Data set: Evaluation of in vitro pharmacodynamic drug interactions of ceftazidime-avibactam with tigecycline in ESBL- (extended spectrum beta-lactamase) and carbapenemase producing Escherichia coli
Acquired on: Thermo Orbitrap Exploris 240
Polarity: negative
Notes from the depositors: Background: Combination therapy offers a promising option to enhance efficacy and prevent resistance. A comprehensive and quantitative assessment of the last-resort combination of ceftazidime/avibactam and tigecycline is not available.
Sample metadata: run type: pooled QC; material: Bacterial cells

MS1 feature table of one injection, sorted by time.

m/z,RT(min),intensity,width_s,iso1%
179.0383,0.95,2.2e5,19,-
200.0930,0.95,9.4e4,6,-
372.1604,0.95,8.9e4,6,-
417.1997,0.95,7.6e4,8,-
376.1651,0.96,1.3e6,5,18
165.0228,0.96,2.9e5,20,-
271.1665,0.96,1.2e5,8,-
374.1726,0.96,1.2e5,6,-
410.1494,0.96,7.7e4,5,-
61.9884,0.97,1.6e6,4,-
340.1881,0.97,1.6e6,5,17
214.1450,0.97,8.6e4,6,-
163.0766,0.97,7.9e4,22,-
165.0559,0.98,1.6e6,6,-
249.1358,0.98,4.0e5,8,12
403.1840,0.98,3.8e5,6,22
243.1715,0.98,3.2e5,6,-
169.0984,0.98,1.4e5,14,-
145.0872,0.98,1.1e5,7,-
339.1667,0.98,9.7e4,3,-
277.1559,0.98,7.3e4,7,-
199.1090,0.98,7.0e4,7,-
378.2171,0.99,1.4e5,6,-
350.1857,0.99,9.3e4,4,-
408.1372,0.99,7.7e4,6,-
356.1040,0.99,7.2e4,6,-
314.2088,1.00,2.1e5,4,24
330.2037,1.00,1.2e5,4,-
340.2245,1.01,9.1e4,6,-
61.9884,1.05,1.7e6,2,-
61.0205,1.07,7.5e4,5,-
133.9919,1.08,9.5e4,41,-
134.8948,1.09,9.2e5,19,-
136.8918,1.09,2.9e5,21,-
135.8949,1.09,1.1e5,21,-
61.0181,1.13,2.3e6,27,-
338.1977,1.13,7.5e4,12,-
61.9884,1.14,1.8e6,5,-
112.9857,1.14,1.5e5,17,-
171.8320,1.17,1.3e5,6,-
